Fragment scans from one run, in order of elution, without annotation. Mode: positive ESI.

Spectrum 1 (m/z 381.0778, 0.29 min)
Product m/z:
203.0522; 261.0283; 191.0377; 198.0124; 177.0057; 158.9963; 189.0077; 200.0419; 381.0779; 219.0185; 279.0358; 242.0220; 168.0024; 204.0542; 213.0162; 204.0100; 240.0246; 233.0178; 219.0438; 193.0014; 170.9978; 201.0074; 210.0121; 211.0125; 207.0160; 241.0234; 249.0269; 186.0137; 237.0248; 221.0134; 212.0099; 180.0025; 265.0226; 228.0223; 182.0320; 205.0084
Intensity:
100; 22; 14; 12; 11; 10; 9; 8; 7; 7; 7; 6; 6; 6; 6; 5; 5; 5; 5; 5; 4; 4; 4; 4; 4; 4; 4; 3; 3; 3; 3; 3; 3; 3; 3; 3

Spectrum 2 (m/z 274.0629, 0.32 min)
Product m/z:
98.9748; 97.0286; 158.9959; 128.0229; 177.0076; 219.0187; 116.9861; 191.0375; 128.9848; 119.0192; 143.0024; 201.0073; 161.0120; 237.0264; 161.0277; 170.9961; 189.0067; 134.9957; 110.9749; 146.9966; 200.0436; 140.0215; 173.0273; 170.0340; 207.0153; 149.0274; 124.9892; 147.0294; 140.9835; 182.9978; 182.0371; 153.0327; 137.0282; 193.0019; 165.0042; 152.0229
Intensity:
100; 72; 69; 67; 64; 63; 58; 57; 46; 46; 46; 44; 44; 42; 38; 37; 36; 32; 31; 25; 25; 23; 22; 22; 21; 20; 19; 19; 18; 18; 17; 17; 16; 16; 16; 16

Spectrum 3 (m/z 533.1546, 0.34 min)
Product m/z:
362.0968; 272.0657; 353.0916; 191.0387; 200.0433; 263.0604; 281.0714; 279.0383; 321.0506; 344.0869; 261.0296; 365.1032; 363.0983; 182.0339; 354.0929; 443.1202; 266.0658; 332.0872; 251.0602; 209.0501; 381.0681; 127.0409; 323.0826; 264.0612; 257.0596; 242.0553; 237.0285; 434.1210; 322.0519; 85.0286; 265.0575; 219.0201; 361.0885; 273.0707; 363.0622; 254.0542
Intensity:
100; 54; 42; 40; 36; 32; 30; 21; 15; 15; 12; 9; 9; 8; 8; 7; 7; 5; 5; 5; 5; 4; 4; 4; 4; 4; 4; 3; 3; 3; 3; 3; 3; 3; 2; 2

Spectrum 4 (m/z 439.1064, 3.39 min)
Product m/z:
137.0597; 175.0755; 233.0807; 187.0738; 138.0625; 189.0916; 174.0679; 215.0708; 234.0826; 176.0784; 311.1229; 157.0651; 279.1009; 271.0977; 129.0718; 137.0247; 188.0790; 271.0685; 219.0813; 145.0662; 143.0540
Intensity:
100; 40; 38; 16; 15; 14; 7; 6; 6; 5; 5; 4; 4; 3; 3; 3; 3; 2; 2; 2; 2

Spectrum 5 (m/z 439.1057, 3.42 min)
Product m/z:
137.0595; 175.0758; 233.0810; 189.0913; 187.0754; 138.0623; 174.0671; 311.1285; 129.0704; 176.0780; 234.0840; 215.0709; 157.0645; 271.0930; 279.0989; 165.0550; 122.0354; 251.1071; 296.1066; 163.0750; 261.0912
Intensity:
100; 47; 30; 20; 11; 10; 10; 8; 7; 6; 5; 5; 4; 3; 3; 3; 3; 2; 2; 2; 2

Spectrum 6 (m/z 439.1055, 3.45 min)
Product m/z:
137.0592; 175.0755; 233.0806; 189.0915; 187.0743; 138.0633; 174.0680; 176.0783; 215.0703; 311.1255; 279.1035; 271.0948; 129.0689; 234.0842; 122.0371; 157.0652; 190.0956; 177.0918; 280.1048; 247.0774
Intensity:
100; 51; 37; 17; 13; 11; 9; 7; 5; 5; 4; 4; 4; 4; 3; 3; 3; 2; 2; 2

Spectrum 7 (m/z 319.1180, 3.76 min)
Product m/z:
151.0395; 149.0587; 177.0538; 181.0645; 273.1051; 213.0872; 241.0861; 178.0597; 150.0632; 153.0688; 152.0422; 198.0660; 226.0618; 137.0611
Intensity:
100; 68; 57; 13; 10; 9; 9; 7; 7; 6; 6; 5; 5; 4

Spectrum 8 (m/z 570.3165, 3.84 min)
Product m/z:
570.3188; 285.1115; 137.0602; 471.1781; 286.1129; 347.1291; 335.1299
Intensity:
100; 74; 52; 26; 23; 22; 15

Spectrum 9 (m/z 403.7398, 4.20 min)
Product m/z:
220.1695; 164.1067; 221.1730; 165.1098; 195.0885
Intensity:
100; 76; 23; 12; 4

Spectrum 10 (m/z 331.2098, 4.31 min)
Product m/z:
331.2088; 149.0576; 329.1948; 154.0484; 150.0634
Intensity:
100; 12; 7; 4; 4

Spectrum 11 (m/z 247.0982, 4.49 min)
Product m/z:
187.0756; 172.0511; 188.0813; 144.0561; 145.0653; 173.0577; 215.0710; 155.0509; 143.0852; 128.0602; 189.0832; 200.0485; 159.0800; 121.0634; 157.0659; 137.0630
Intensity:
100; 27; 26; 21; 12; 12; 10; 7; 4; 3; 3; 2; 2; 2; 2; 2

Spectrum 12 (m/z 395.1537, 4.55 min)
Product m/z:
313.1806; 159.0810; 314.1814; 160.0844; 267.1742; 252.1495; 131.0829; 161.0956; 211.1105; 145.0639
Intensity:
100; 35; 18; 7; 6; 3; 3; 2; 2; 2

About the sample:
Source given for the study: food metagenome
Mass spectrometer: maXis
Study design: Untargeted LC-MS/MS metabolomics of non-fermented liquid foods and beverages such as sauces, juices, milks and sodas, from the Global FoodOmics project. Samples are ethanol extracts of diverse food items, with blanks and a standard mix as controls.
This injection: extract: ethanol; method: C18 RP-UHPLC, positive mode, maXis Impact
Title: GFOP - Food - Plate8 normalLQ
